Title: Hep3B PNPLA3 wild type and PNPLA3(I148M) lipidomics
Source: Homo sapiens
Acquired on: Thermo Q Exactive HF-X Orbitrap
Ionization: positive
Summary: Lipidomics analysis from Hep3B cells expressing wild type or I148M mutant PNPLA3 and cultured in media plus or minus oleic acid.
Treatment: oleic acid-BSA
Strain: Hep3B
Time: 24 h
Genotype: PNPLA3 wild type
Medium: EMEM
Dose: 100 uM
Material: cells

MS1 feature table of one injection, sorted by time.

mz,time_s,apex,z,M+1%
732.6750,669,2.5e6,-,-
732.4100,669,2.2e6,-,-
549.4869,669,4.0e6,1,46
776.2092,669,1.7e6,-,-
789.0048,669,1.4e6,-,-
1590.1472,670,4.9e6,1,121
1493.1242,670,3.5e6,-,-
1422.0511,670,3.2e6,-,-
1593.1587,670,2.2e6,-,-
758.1811,671,1.8e6,-,-
1569.0876,671,1.7e6,1,88
862.5579,672,6.4e6,-,-
1448.0676,672,3.2e6,1,65
214.4251,672,2.6e6,-,-
801.9045,672,2.4e6,-,-
1644.1193,672,1.8e6,-,-
1616.1624,673,5.3e6,1,100
736.5111,673,4.8e6,1,50
1594.1064,673,3.1e6,-,-
202.1474,673,1.4e6,-,-
837.5022,673,1.2e6,-,-
830.5671,674,5.6e6,1,44
885.5456,674,2.3e6,-,-
821.5875,674,1.6e6,-,-
858.5270,674,1.2e6,-,-
202.3933,674,7.8e5,-,-
651.5344,675,6.4e6,1,54
1595.1065,675,5.5e6,1,88
781.5544,675,5.0e6,-,-
1621.1235,675,4.2e6,1,110
752.4978,675,4.1e6,-,-
1671.1410,675,3.0e6,1,102
815.3475,675,2.3e6,-,-
758.4420,675,2.0e6,-,-
1580.0769,675,1.6e6,-,-
202.1424,675,1.4e6,-,-
339.2888,675,1.2e6,-,-
1699.1018,676,2.0e6,1,77
1603.0766,676,5.2e6,1,89
762.5796,676,4.7e6,-,-
842.5684,676,3.3e6,1,62
1576.0543,676,3.1e6,1,77
719.5319,676,2.0e6,-,-
506.4927,676,1.6e6,-,-
1548.0985,677,5.8e6,1,100
575.5027,677,4.8e6,1,55
1472.0678,677,4.7e6,1,116
524.5033,677,2.0e6,-,-
1579.0725,677,1.9e6,-,-
614.4832,677,1.0e6,-,-
1480.0353,678,5.1e6,1,94
758.4650,678,2.8e6,-,-
1456.0368,678,2.7e6,1,93
1503.0443,678,2.4e6,-,-
1630.0966,678,2.1e6,-,-
758.9481,678,1.8e6,-,-
653.5494,680,6.0e6,1,50
1574.1150,680,3.6e6,1,138
1602.0724,680,1.9e6,-,-
930.6053,681,8.0e6,-,-
788.5181,681,3.2e6,1,51
1627.0796,681,2.9e6,1,149
1528.0580,681,2.5e6,1,122
758.6956,681,1.8e6,-,-
802.6052,681,1.3e6,-,-
551.5029,682,2.4e6,-,-
1619.1074,683,2.2e6,1,101
1775.1276,683,2.0e6,1,82
932.6144,683,1.9e6,-,-
1649.0787,683,1.5e6,-,-
1696.1461,683,1.3e6,-,-
914.5826,683,1.1e6,-,-
603.2920,683,1.1e6,-,-
1526.1065,683,7.9e6,-,-
1791.1474,683,7.1e6,1,124
1645.1248,683,4.5e6,1,114
758.1934,683,1.4e6,-,-
758.4197,683,1.3e6,-,-
302.7893,683,1.2e6,-,-
341.3047,684,2.3e6,-,-
1515.0637,684,2.1e6,-,-
1672.1456,684,1.4e6,-,-
925.5128,684,1.1e6,-,-
778.5372,685,4.3e6,1,38
909.5455,685,3.7e6,1,70
890.5729,685,3.5e6,-,-
1774.1236,685,2.2e6,-,-
766.1441,685,1.3e6,-,-
766.9254,686,1.3e6,-,-
1483.0561,687,3.5e6,-,-
772.7789,687,2.3e6,-,-
760.3720,687,2.2e6,-,-
1676.0970,687,1.1e6,-,-
1542.1480,688,7.8e6,1,100
1555.0745,688,4.0e6,1,63
749.5328,688,3.8e6,-,-
764.7118,688,3.2e6,-,-
752.4981,688,3.1e6,-,-
1679.1081,688,1.7e6,-,-
549.4877,688,1.3e6,-,-
1558.0835,689,4.9e6,1,82
931.6088,689,4.9e6,-,-
913.5794,689,2.2e6,-,-
850.5588,689,4.7e6,1,54
810.5238,689,1.5e6,-,-
796.5239,689,1.4e6,-,-
1573.1145,689,1.3e6,-,-
732.6288,689,1.2e6,-,-
651.5344,690,4.9e6,-,-
723.5100,690,3.7e6,1,60
1576.1302,690,3.4e6,1,85
1592.1611,690,1.8e6,1,84
765.7277,690,1.6e6,-,-
1509.0733,690,1.5e6,1,66
726.7920,690,9.9e5,-,-
738.3825,690,9.4e5,-,-
1547.1019,690,8.7e5,-,-
791.0472,691,3.8e6,-,-
778.1986,691,3.6e6,-,-
1475.0853,691,1.8e6,1,52
792.0646,691,1.6e6,-,-
1448.0481,691,1.4e6,-,-
784.1741,691,1.1e6,-,-
1585.1003,691,1.1e6,-,-
1504.0514,691,1.0e6,-,-
1581.0870,692,1.7e6,-,-
1535.0986,692,1.3e6,-,-
282.2788,692,1.1e6,-,-
607.3914,692,9.0e5,-,-
630.5524,692,7.7e5,-,-
575.5025,693,5.9e6,1,49
1568.1633,693,4.5e6,1,83
1501.1001,693,3.6e6,-,-
738.5044,693,1.4e6,-,-
1546.0977,693,1.4e6,-,-
1572.1129,693,1.2e6,-,-
829.6248,693,8.0e5,-,-
666.6571,693,6.3e5,-,-
784.5165,694,3.7e6,-,-
816.5504,694,1.9e6,1,48
762.5826,694,1.9e6,-,-
411.7691,694,8.2e5,-,-
672.5249,694,7.2e5,-,-
770.5691,695,5.7e6,1,45
790.5780,695,5.2e6,-,-
816.5901,695,4.6e6,-,-
880.5890,695,4.3e6,1,47
822.5401,695,2.2e6,1,53
779.1901,695,1.8e6,-,-
864.5704,695,1.4e6,-,-
1530.0688,695,1.2e6,-,-
1522.0863,695,7.8e5,1,66
725.5170,695,7.8e5,-,-
707.4907,695,7.4e5,-,-
828.6219,696,1.5e6,-,-
863.5633,696,1.5e6,-,-
339.2888,696,1.2e6,-,-
1458.0506,696,1.1e6,1,80
1533.0968,696,1.0e6,-,-
802.6034,696,9.5e5,-,-
1605.0839,696,9.2e5,-,-
739.5704,696,8.1e5,-,-
302.7941,696,7.6e5,-,-
776.5465,697,2.7e6,-,-
834.5287,697,2.7e6,1,46
797.5287,697,1.6e6,-,-
1596.1184,697,1.3e6,1,95
1624.0787,697,1.1e6,1,130
540.4463,697,9.8e5,-,-
731.5397,697,6.3e5,-,-
1527.1182,697,3.7e6,1,47
1531.0696,697,1.1e6,-,-
748.4925,697,9.9e5,-,-
1554.0726,698,4.0e6,1,95
1484.0668,698,3.8e6,1,89
1578.0709,698,1.7e6,1,59
1502.1062,698,1.7e6,-,-
736.6576,698,1.2e6,-,-
817.5934,699,2.6e6,-,-
656.5236,699,2.2e6,1,59
1557.0898,699,9.6e5,-,-
1559.1131,699,8.3e5,-,-
764.5219,700,4.4e6,1,65
846.5996,700,3.0e6,1,63
728.5227,700,2.0e6,1,46
665.5978,700,1.1e6,-,-
865.5764,700,1.1e6,-,-
657.5921,700,1.0e6,-,-
770.5085,700,9.9e5,-,-
654.5536,700,9.6e5,-,-
1462.0817,700,8.8e5,1,89
802.5589,701,1.4e6,-,-
860.5404,703,1.2e6,-,-
1475.1667,704,9.4e5,-,-
818.5642,704,8.2e5,-,-
688.5200,704,8.0e5,-,-
1495.1426,704,1.8e6,1,97
797.6500,704,1.2e6,1,74
1479.1179,704,7.3e5,-,-
759.6983,705,4.0e6,-,-
753.5087,705,1.8e6,-,-
615.5344,705,1.6e6,1,38
892.5888,705,1.2e6,1,64
788.5930,705,1.1e6,-,-
1565.1399,705,1.0e6,-,-
637.5193,705,9.2e5,-,-
726.2392,705,7.1e5,-,-
1570.0934,705,7.0e5,-,-
1554.1436,705,6.9e5,-,-
1511.1750,706,3.2e6,1,77
690.5418,706,1.8e6,1,47
1485.1597,706,1.8e6,1,52
1592.1620,706,9.0e5,1,99
1506.2196,707,7.8e6,1,87
1473.1578,707,1.8e6,1,93
760.7136,707,1.7e6,-,-
1504.1306,707,1.6e6,-,-
1505.2212,707,9.3e5,-,-
1478.1155,707,8.5e5,-,-
1467.1172,707,7.6e5,-,-
826.5584,708,5.2e6,1,62
1537.1918,708,4.4e6,1,88
791.5752,708,3.0e6,-,-
672.5241,708,1.1e6,-,-
753.2241,708,8.7e5,-,-
843.5811,708,8.7e5,-,-
751.5994,709,2.0e6,-,-
753.2425,709,1.4e6,-,-
1499.1744,710,5.4e6,1,76
753.5486,710,4.1e6,-,-
1531.1489,710,2.3e6,-,-
1522.1592,710,1.0e6,-,-
777.6022,711,2.6e6,-,-
1561.1868,711,1.5e6,1,80
678.5058,711,1.0e6,-,-
1567.1507,711,9.0e5,-,-
1052.7086,711,3.5e6,1,59
740.6390,711,1.5e6,-,-
741.6301,711,7.7e5,-,-
753.6750,712,5.7e6,-,-
860.6157,712,5.5e6,1,55
788.5939,712,1.1e6,-,-
863.5609,712,7.6e5,-,-
1492.1300,713,1.3e6,1,109
853.5766,713,1.1e6,-,-
682.5391,713,8.4e5,-,-
1457.1265,713,5.5e5,-,-
830.5656,714,2.4e6,1,59
570.5464,714,1.8e6,1,56
828.6223,714,5.9e5,-,-
768.5883,714,5.6e5,-,-
710.5595,715,1.9e6,-,-
1530.1463,715,1.9e6,-,-
214.4234,715,1.9e6,-,-
743.6045,715,1.3e6,-,-
1563.2049,715,1.2e6,1,115
628.4983,715,1.0e6,-,-
732.5138,715,8.5e5,-,-
765.5249,715,7.2e5,-,-
818.6053,716,3.8e6,-,-
1519.1473,716,1.9e6,-,-
852.5724,716,1.6e6,-,-
1556.1604,716,1.5e6,1,83
702.5355,716,1.3e6,-,-
341.3048,716,1.0e6,-,-
1569.1652,716,9.5e5,-,-
1464.1726,716,7.7e5,-,-
1555.1491,716,6.2e5,-,-
741.5241,716,5.5e5,-,-
601.5179,717,3.0e6,-,-
339.2890,717,2.2e6,1,29
1518.1433,717,1.3e6,-,-
868.5876,717,1.1e6,-,-
848.5543,717,1.0e6,-,-
591.5337,717,1.0e6,-,-
1513.1028,717,9.7e5,-,-
1488.0987,717,9.5e5,1,108
803.5756,717,9.1e5,-,-
814.6114,717,7.1e5,-,-
302.7931,717,6.3e5,-,-
820.6087,718,1.9e6,1,65
807.6366,718,1.9e6,-,-
1576.1290,718,1.3e6,-,-
1525.1912,718,1.1e6,-,-
1550.1164,718,9.6e5,1,111
742.4975,718,8.0e5,-,-
819.6088,718,1.9e6,-,-
1520.1503,718,1.8e6,1,72
1534.0838,718,1.7e6,1,66
1515.1172,718,1.6e6,-,-
367.3202,718,1.6e6,-,-
563.5027,718,1.5e6,1,48
684.2026,718,1.4e6,-,-
1510.0804,718,8.9e5,-,-
894.6065,718,8.1e5,-,-
625.5184,719,3.4e6,1,51
1512.0949,719,1.2e6,-,-
686.2011,719,8.7e5,-,-
1657.1210,719,8.3e5,-,-
1566.1388,719,7.7e5,-,-
1508.0713,719,7.1e5,-,-
1602.1463,719,6.8e5,-,-
889.5792,720,6.9e6,1,57
772.5018,720,1.8e6,1,44
911.5617,720,1.6e6,1,63
1538.1097,720,1.3e6,1,107
810.5107,720,1.2e6,-,-
772.5179,720,1.1e6,-,-
818.5678,721,5.8e6,1,52
813.6092,721,4.6e6,-,-
930.6055,721,3.4e6,1,60
1545.1615,721,9.9e5,1,61
438.3785,721,8.5e5,-,-
653.5495,722,2.8e6,1,59
214.4198,722,1.7e6,-,-
1552.1271,722,1.4e6,1,86
804.5898,722,1.2e6,-,-
913.5783,722,1.1e6,-,-
1577.1309,722,1.0e6,1,112
644.4936,722,1.0e6,-,-
1558.0779,722,7.5e5,-,-
1524.0915,722,6.6e5,-,-
703.5408,722,5.7e5,-,-
746.6517,723,1.3e6,-,-
790.5351,724,4.2e6,1,39
1536.0947,724,2.0e6,1,57
651.5341,724,1.8e6,1,50
1514.1133,724,1.5e6,-,-
1560.0968,724,1.5e6,1,87
752.5202,724,1.1e6,-,-
814.5358,724,1.1e6,-,-
1564.1252,724,9.8e5,-,-
772.6505,724,9.7e5,-,-
1543.1406,724,8.8e5,-,-
627.5340,724,5.2e6,1,55
570.4568,724,2.0e6,-,-
1498.0845,724,1.1e6,1,96
810.5301,724,1.1e6,-,-
810.5488,724,6.6e5,-,-
589.5184,725,2.9e6,1,31
1540.1285,725,1.8e6,1,86
1502.1103,725,7.5e5,1,72
825.6083,725,7.2e5,-,-
740.5216,725,6.7e5,-,-
600.4676,726,1.2e6,-,-
512.4155,726,1.1e6,-,-
632.5240,726,8.8e5,-,-
1579.1470,726,8.8e5,-,-
686.2013,726,7.1e5,-,-
700.5270,726,5.4e5,-,-
692.5582,727,4.4e6,1,41
716.5574,727,3.3e6,1,48
713.6550,727,2.7e6,1,51
657.5924,727,1.2e6,-,-
540.4467,727,1.1e6,-,-
1332.0799,727,1.0e6,1,72
655.5651,727,9.2e5,-,-
685.2031,727,8.7e5,-,-
684.6112,727,8.6e5,-,-
778.9017,727,7.7e5,-,-
1370.0922,727,7.5e5,1,69
766.3443,727,7.2e5,-,-
688.5198,727,7.1e5,-,-
638.6075,727,6.5e5,-,-
791.0465,727,5.6e5,-,-
932.6194,728,1.1e6,1,72
1125.9789,728,8.8e5,-,-
1306.0635,728,8.3e5,1,90
1523.0876,728,8.0e5,-,-
890.6559,728,6.1e5,-,-
1076.0320,729,1.8e6,1,63
824.6068,729,1.8e6,-,-
1527.1163,729,1.1e6,1,49
556.4413,729,1.0e6,-,-
1313.1070,729,7.5e5,1,99
1565.1291,729,6.8e5,-,-
264.2683,730,3.7e6,1,20
502.4977,730,3.5e6,1,38
582.5561,730,3.2e6,1,33
576.4749,730,3.2e6,1,37
613.5185,730,3.2e6,1,45
282.2788,730,1.1e6,-,-
699.6030,730,1.0e6,-,-
639.5342,730,7.7e5,-,-
880.5895,730,6.1e5,-,-
719.6481,730,5.7e5,-,-
704.6298,730,5.5e5,-,-
848.6161,731,1.5e6,1,55
1636.5288,731,7.6e5,-,-
1078.7240,731,7.5e5,-,-
693.6863,731,7.0e5,-,-
1501.0995,731,6.1e5,-,-
694.6904,731,5.6e5,-,-
1124.9766,731,1.1e6,-,-
582.5087,732,9.9e5,-,-
313.3208,732,8.1e5,-,-
615.4866,732,7.1e5,-,-
840.5702,733,2.4e6,1,47
864.5743,733,1.8e6,1,56
641.5494,734,3.2e6,1,47
